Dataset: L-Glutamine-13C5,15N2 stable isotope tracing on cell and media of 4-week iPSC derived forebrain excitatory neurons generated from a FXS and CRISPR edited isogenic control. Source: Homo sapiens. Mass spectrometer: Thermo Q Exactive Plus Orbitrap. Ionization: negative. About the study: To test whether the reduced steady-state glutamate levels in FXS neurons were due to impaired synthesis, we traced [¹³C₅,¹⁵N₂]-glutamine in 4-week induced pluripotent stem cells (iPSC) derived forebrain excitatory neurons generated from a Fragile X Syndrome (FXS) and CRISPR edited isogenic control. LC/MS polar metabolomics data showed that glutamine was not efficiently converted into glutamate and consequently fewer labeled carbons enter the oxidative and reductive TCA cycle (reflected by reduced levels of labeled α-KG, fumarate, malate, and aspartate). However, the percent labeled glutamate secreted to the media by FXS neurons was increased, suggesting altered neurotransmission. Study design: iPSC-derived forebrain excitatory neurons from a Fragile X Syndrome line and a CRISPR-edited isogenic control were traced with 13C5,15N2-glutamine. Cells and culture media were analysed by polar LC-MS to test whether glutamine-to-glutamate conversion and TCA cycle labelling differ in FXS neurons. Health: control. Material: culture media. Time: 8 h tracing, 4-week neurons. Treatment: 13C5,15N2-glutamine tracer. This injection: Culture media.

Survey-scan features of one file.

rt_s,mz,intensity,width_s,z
861,253.085,5.3e5,13,1
861,174.041,4.8e5,20,-
861,192.077,4.8e5,43,-
861,227.069,4.7e5,13,-
861,206.068,4.7e5,23,-
861,242.068,4.6e5,7,-
861,216.052,4.5e5,22,-
861,231.089,4.5e5,18,-
861,224.094,4.3e5,7,1
861,188.046,4.3e5,29,-
861,269.116,4.3e5,13,-
861,141.020,4.3e5,23,-
861,282.111,4.3e5,10,-
861,257.116,4.2e5,13,1
861,258.100,4.2e5,13,1
861,197.083,4.2e5,20,-
861,194.056,4.1e5,22,-
861,178.073,4.1e5,30,-
861,201.089,3.9e5,23,-
861,256.084,3.9e5,13,-
861,235.084,3.9e5,4,-
861,217.084,3.8e5,23,-
861,108.032,3.8e5,20,-
861,221.068,3.8e5,18,-
861,197.046,3.8e5,13,-
861,259.095,3.7e5,22,-
861,181.051,3.7e5,22,-
861,197.058,3.7e5,35,-
861,231.100,3.6e5,16,-
861,248.079,3.6e5,7,-
861,257.080,3.5e5,13,-
861,92.013,3.5e5,22,-
861,283.095,3.4e5,13,-
861,252.100,3.4e5,13,-
861,254.105,3.4e5,13,-
861,245.079,3.3e5,10,-
861,206.057,3.2e5,20,-
861,147.019,3.2e5,19,-
861,156.031,3.2e5,22,-
861,227.094,3.1e5,7,-
861,281.116,3.1e5,13,-
861,239.069,3.1e5,18,-
861,198.042,3.1e5,22,-
861,204.052,3.1e5,36,-
861,201.041,3.1e5,23,-
861,192.041,3.1e5,30,-
861,196.072,3.1e5,20,-
861,214.109,3.0e5,22,-
861,219.052,3.0e5,22,-
861,195.067,3.0e5,30,-
861,165.030,3.0e5,22,-
861,238.073,2.9e5,19,-
861,296.127,2.9e5,11,-
861,260.115,2.9e5,10,-
861,225.078,2.9e5,6,-
861,279.100,2.9e5,7,1
861,238.085,2.9e5,9,-
861,249.089,2.9e5,8,-
861,274.095,2.9e5,7,-
861,260.079,2.8e5,12,-
861,268.096,2.8e5,19,-
861,270.111,2.8e5,13,-
861,297.111,2.5e5,8,-
861,270.100,2.5e5,13,-
861,226.110,2.5e5,19,-
861,252.089,2.5e5,10,-
861,265.085,2.5e5,10,-
861,266.116,2.4e5,13,-
861,224.058,2.4e5,12,1
861,280.096,2.4e5,13,-
861,233.104,2.3e5,8,-
861,256.095,2.3e5,13,-
861,192.052,2.3e5,30,-
861,269.080,2.2e5,18,-
861,203.068,2.2e5,17,-
861,195.088,2.2e5,10,-
861,289.106,2.1e5,9,-
861,179.093,2.1e5,23,-
861,240.100,2.1e5,13,-
861,248.115,2.1e5,13,-
861,261.111,2.1e5,13,-
861,184.051,2.1e5,11,-
861,312.122,2.1e5,13,-
861,226.084,2.0e5,19,-
861,179.045,2.0e5,20,-
861,308.127,2.0e5,13,-
861,241.121,2.0e5,10,-
861,266.080,1.9e5,7,-
861,245.068,1.9e5,6,-
861,100.984,1.9e5,13,-
861,241.073,1.9e5,6,-
861,299.126,1.9e5,10,-
861,217.109,1.9e5,13,-
861,283.131,1.8e5,7,-
861,250.085,1.8e5,19,-
861,324.122,1.8e5,10,-
861,243.064,1.7e5,4,-
861,254.069,1.7e5,16,-
861,295.131,1.7e5,4,-
861,250.095,1.7e5,18,-
